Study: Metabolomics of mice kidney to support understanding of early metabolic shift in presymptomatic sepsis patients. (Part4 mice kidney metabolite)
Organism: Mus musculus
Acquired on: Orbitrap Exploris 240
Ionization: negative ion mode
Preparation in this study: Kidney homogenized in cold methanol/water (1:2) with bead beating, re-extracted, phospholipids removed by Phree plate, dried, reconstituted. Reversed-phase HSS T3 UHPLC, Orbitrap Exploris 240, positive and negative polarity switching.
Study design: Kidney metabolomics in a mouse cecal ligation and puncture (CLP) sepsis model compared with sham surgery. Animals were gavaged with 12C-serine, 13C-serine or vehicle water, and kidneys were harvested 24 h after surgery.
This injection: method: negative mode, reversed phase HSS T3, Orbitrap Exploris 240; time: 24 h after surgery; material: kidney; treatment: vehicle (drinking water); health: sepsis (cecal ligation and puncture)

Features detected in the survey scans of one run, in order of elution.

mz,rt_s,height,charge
730.369,379,1.9e5,-
370.083,379,1.9e5,-
292.130,379,1.8e5,-
328.073,379,1.7e5,-
354.020,379,1.6e5,-
575.250,379,1.6e5,-
365.131,379,1.5e5,-
372.083,379,1.4e5,-
515.236,379,1.3e5,-
397.067,379,1.2e5,-
345.125,379,1.0e5,-
495.282,379,8.8e4,-
617.388,380,4.5e5,-
316.151,380,4.5e5,1
220.065,380,4.0e5,-
366.214,380,3.8e5,-
498.341,380,3.1e5,-
357.251,380,2.5e5,-
501.218,380,2.4e5,-
378.203,380,2.3e5,-
646.288,380,2.2e5,-
387.225,380,2.0e5,-
512.231,380,1.7e5,-
423.202,380,1.6e5,-
428.216,380,1.6e5,-
265.133,380,1.4e5,-
358.083,380,1.2e5,-
356.017,380,9.2e4,-
566.320,380,9.0e4,-
603.372,380,8.7e4,-
314.133,380,8.2e4,-
333.076,380,8.0e4,-
560.367,381,4.0e5,-
707.338,381,3.7e5,-
510.234,381,2.1e5,-
314.209,381,1.7e5,-
267.081,381,1.7e5,-
419.194,381,1.6e5,-
588.250,381,1.5e5,-
769.413,381,1.3e5,2
385.257,381,1.2e5,-
749.366,381,7.9e4,-
290.115,381,4.4e5,-
687.393,381,4.2e5,2
687.311,381,4.1e5,2
366.180,381,3.0e5,1
444.196,381,2.9e5,1
741.406,381,2.1e5,-
459.210,381,2.0e5,-
474.257,381,2.0e5,-
683.410,381,1.9e5,-
529.299,381,9.6e4,-
632.355,382,5.4e5,1
458.226,382,4.9e5,1
165.019,382,4.3e5,1
710.371,382,3.2e5,-
659.374,382,3.1e5,-
596.378,382,3.0e5,1
724.880,382,2.5e5,2
819.429,382,2.2e5,2
571.799,382,2.2e5,2
779.377,382,2.0e5,2
431.194,382,1.9e5,1
121.030,382,1.8e5,-
572.342,382,1.8e5,-
513.218,382,1.4e5,-
380.183,382,1.4e5,-
427.175,382,1.4e5,-
505.192,382,1.3e5,-
910.465,382,1.2e5,-
458.261,382,1.1e5,-
607.313,382,1.1e5,-
343.199,382,1.0e5,-
788.433,382,1.0e5,1
795.409,382,1.0e5,-
457.193,382,9.9e4,-
853.929,382,9.8e4,-
403.202,382,8.3e4,-
564.256,382,8.2e4,-
328.188,382,7.8e4,-
527.288,383,5.4e5,-
317.126,383,4.4e5,-
472.278,383,3.5e5,-
471.189,383,3.3e5,-
493.303,383,3.0e5,-
845.440,383,3.0e5,2
408.063,383,2.9e5,-
602.331,383,2.8e5,-
689.338,383,2.5e5,1
642.384,383,2.2e5,-
366.167,383,1.8e5,-
259.130,383,1.7e5,-
969.465,383,1.5e5,1
394.198,383,1.4e5,-
407.207,383,1.4e5,-
501.182,383,1.3e5,-
804.899,383,1.3e5,2
417.178,383,1.2e5,-
674.300,383,1.2e5,-
886.454,383,1.1e5,-
871.413,383,1.0e5,-
398.034,383,1.0e5,-
705.879,383,1.0e5,2
966.419,383,9.9e4,1
430.177,383,9.9e4,-
527.249,383,9.1e4,-
508.192,383,8.9e4,-
363.065,383,8.8e4,-
482.705,383,8.5e4,-
434.226,383,8.3e4,-
460.242,383,8.1e4,-
704.354,383,8.0e4,-
487.202,383,3.7e5,-
409.186,383,2.6e5,1
331.141,383,2.5e5,-
373.209,383,2.1e5,-
415.220,383,2.1e5,-
485.223,383,2.0e5,-
499.202,383,1.7e5,-
449.205,383,1.7e5,-
371.230,383,1.4e5,-
260.104,383,1.4e5,-
628.337,383,1.2e5,-
402.178,383,1.1e5,-
436.206,383,1.1e5,-
594.351,383,9.0e4,-
350.172,383,7.5e4,-
478.181,384,5.3e5,1
431.215,384,4.8e5,1
401.204,384,3.9e5,1
463.220,384,1.7e5,-
376.209,384,1.6e5,-
332.165,384,1.6e5,-
748.936,384,1.5e5,2
336.157,384,1.4e5,-
400.164,384,1.2e5,-
422.193,384,1.2e5,-
948.954,384,1.1e5,2
548.198,384,1.1e5,-
559.275,384,1.0e5,-
346.181,384,9.5e4,-
449.252,384,9.3e4,-
395.170,384,8.8e4,-
793.395,384,8.2e4,1
729.385,384,8.2e4,-
801.427,384,2.9e5,1
791.398,384,2.3e5,-
372.214,384,1.7e5,-
515.284,384,1.3e5,-
306.146,384,1.3e5,-
239.903,384,8.6e4,-
358.198,385,4.6e5,-
304.131,385,4.6e5,1
344.219,385,3.7e5,1
274.120,385,3.0e5,-
414.186,385,2.3e5,1
406.050,385,1.8e5,-
277.123,385,1.8e5,-
486.222,385,1.6e5,-
391.115,385,1.4e5,-
614.316,385,1.4e5,-
573.326,385,8.9e4,-
418.124,385,8.6e4,-
448.170,385,8.5e4,-
657.303,385,7.8e4,-
175.061,386,5.0e5,-
817.494,386,3.0e5,-
334.177,386,2.7e5,1
336.170,386,2.4e5,1
492.246,386,2.1e5,-
541.372,386,1.8e5,-
385.246,386,1.8e5,-
576.265,386,1.6e5,-
471.237,386,1.5e5,-
647.327,386,1.2e5,2
441.191,386,1.1e5,-
503.179,386,9.3e4,-
429.236,386,8.3e4,-
134.061,386,4.1e5,-
689.411,386,3.8e5,-
472.209,386,3.3e5,-
527.320,386,2.6e5,-
945.499,386,1.9e5,2
486.294,386,1.7e5,-
479.251,386,1.6e5,-
405.214,386,1.4e5,-
555.286,386,1.2e5,-
352.164,386,8.6e4,-
860.411,386,8.3e4,-
346.198,387,4.2e5,1
360.177,387,3.3e5,-
213.964,387,3.0e5,-
407.144,387,3.0e5,-
460.191,387,2.7e5,-
500.237,387,2.6e5,-
382.175,387,2.5e5,-
438.073,387,2.4e5,-
367.013,387,2.2e5,-
587.309,387,2.2e5,-
374.193,387,1.7e5,-
158.082,387,1.6e5,-
393.075,387,1.6e5,-
411.178,387,1.6e5,-
765.931,387,1.6e5,-
600.327,387,1.2e5,1
392.203,387,1.1e5,-
361.138,387,1.1e5,-
383.047,387,1.0e5,-
357.178,387,9.7e4,-
685.425,387,9.5e4,-
555.351,387,7.9e4,-
772.405,387,7.8e4,-
268.096,388,5.1e5,-
377.041,388,4.6e5,-
330.204,388,4.1e5,-
332.125,388,3.8e5,-
278.125,388,2.9e5,-
331.036,388,2.4e5,-
392.183,388,2.3e5,1
470.262,388,2.2e5,-
389.223,388,1.9e5,-
270.093,388,1.9e5,-
536.237,388,1.2e5,-
570.362,388,1.1e5,-
685.362,388,1.0e5,2
543.279,388,9.4e4,-
314.209,388,5.4e5,1
534.293,388,4.6e5,-
616.332,388,1.8e5,1
504.127,388,1.7e5,-
465.185,388,1.6e5,-
167.035,388,1.3e5,-
743.841,388,1.3e5,2
417.229,388,1.3e5,-
918.955,388,1.2e5,-
348.159,388,1.1e5,-
389.187,388,1.1e5,-
413.204,388,1.0e5,-
746.386,388,9.9e4,-
163.040,388,9.0e4,-
422.230,388,8.5e4,-
428.198,388,8.4e4,-
357.214,389,4.2e5,1
586.270,389,4.0e5,-
898.500,389,2.6e5,1
508.255,389,2.2e5,-
486.257,389,2.0e5,-
343.096,389,1.7e5,-
406.199,389,1.6e5,-
378.065,389,1.6e5,-
518.284,389,1.6e5,-
346.162,389,1.4e5,-
311.159,389,1.3e5,-
357.164,389,1.2e5,-
472.278,389,1.1e5,-
429.200,389,9.8e4,-
545.238,389,8.1e4,-
375.171,390,3.8e5,-
428.252,390,1.5e5,-
446.158,390,1.2e5,-
488.274,390,1.0e5,-
434.205,390,8.8e4,-
528.257,390,8.6e4,-
734.413,390,7.4e4,-
406.050,390,5.5e5,-
375.120,390,5.3e5,-
415.202,390,3.5e5,-
644.305,390,2.6e5,1
371.266,390,2.4e5,-
456.295,390,2.3e5,-
396.022,390,1.8e5,-
318.149,390,1.0e5,-
860.493,390,1.0e5,-
681.840,390,9.8e4,-
573.289,390,9.4e4,-
478.247,390,8.4e4,-
297.106,390,7.8e4,-
836.987,390,7.5e4,2
307.130,391,3.8e5,-
421.223,391,3.5e5,-
507.319,391,3.0e5,-
662.280,391,2.3e5,-
318.110,391,2.1e5,-
647.381,391,1.9e5,-
580.292,391,1.4e5,-
531.279,391,1.3e5,-
513.267,391,1.0e5,-
423.221,391,1.0e5,-
271.166,391,9.6e4,-
499.238,392,5.5e5,1
377.133,392,5.2e5,-
465.201,392,3.7e5,-
628.336,392,3.2e5,-
398.033,392,3.2e5,-
390.170,392,3.1e5,-
363.065,392,3.0e5,-
743.912,392,3.0e5,2
331.128,392,2.3e5,-
596.313,392,2.2e5,1
448.242,392,1.9e5,1
404.068,392,1.6e5,-
392.219,392,1.6e5,-
380.230,392,1.6e5,-
599.353,392,1.6e5,-
550.325,392,1.3e5,-
399.272,392,1.3e5,-
692.396,392,1.3e5,-
400.165,392,1.3e5,-
399.115,392,1.1e5,-
365.065,392,1.0e5,-
671.342,392,9.5e4,-
353.036,392,9.3e4,-
400.031,392,9.1e4,-
417.199,392,8.4e4,-
389.013,392,8.2e4,-
410.193,392,8.1e4,-
388.005,392,8.1e4,-
447.226,392,7.5e4,-
364.188,392,5.1e5,1
608.368,392,4.3e5,1
443.251,392,3.8e5,-
645.337,392,2.9e5,-
502.289,392,2.7e5,-
674.853,392,1.9e5,2
865.911,392,1.9e5,2
598.235,392,1.7e5,-
478.181,392,1.5e5,-
520.219,392,1.5e5,-
482.263,392,1.4e5,-
816.425,392,1.4e5,1
528.229,392,1.3e5,-
484.242,392,1.1e5,-
635.377,392,1.0e5,-
580.336,392,1.0e5,-
654.395,392,1.0e5,-
414.236,392,9.4e4,-
378.203,392,9.0e4,-
421.209,392,8.1e4,-
879.004,392,7.9e4,-
547.237,392,7.6e4,-
867.457,392,7.4e4,-
599.274,393,4.8e5,2
403.199,393,3.1e5,-
577.249,393,2.7e5,-
785.898,393,2.2e5,2
319.140,393,1.5e5,-
145.051,393,1.2e5,-
760.425,393,9.8e4,-
440.252,393,7.9e4,-
474.258,393,7.7e4,-
457.192,394,2.3e5,-
373.188,394,2.2e5,-
780.916,394,1.9e5,2
372.214,394,1.8e5,-
725.433,394,1.6e5,-
698.374,394,1.3e5,1
626.319,394,1.2e5,1
444.197,394,4.7e5,1
629.425,394,2.0e5,-
444.247,394,1.9e5,-
953.522,394,1.6e5,-
472.278,394,1.4e5,-
757.375,394,1.3e5,-
633.362,394,1.1e5,-
362.174,394,9.0e4,-
478.229,394,8.1e4,-
548.200,395,5.3e5,-
574.382,395,5.2e5,-
485.204,395,4.8e5,1
254.103,395,3.8e5,-
544.188,395,3.2e5,-
403.162,395,2.7e5,-
430.181,395,2.7e5,-
431.215,395,2.5e5,-
534.257,395,2.1e5,-
422.193,395,1.7e5,-
874.425,395,1.4e5,-
458.262,395,9.9e4,-
910.406,395,8.9e4,-
688.428,395,8.3e4,-
405.214,395,7.7e4,-
476.167,395,7.4e4,-
571.314,396,5.2e5,-
343.096,396,3.8e5,-
311.159,396,3.6e5,-
785.452,396,3.3e5,-
560.367,396,3.1e5,-
384.099,396,2.1e5,-
417.218,396,2.0e5,-
279.148,396,1.7e5,-
372.099,396,1.7e5,-
375.171,396,1.6e5,-
199.182,396,1.5e5,-
368.036,396,1.1e5,-
766.415,396,9.6e4,2
643.290,396,7.7e4,-
378.065,396,5.2e5,1
713.421,396,4.3e5,1
530.356,396,4.2e5,-
576.238,396,3.7e5,-
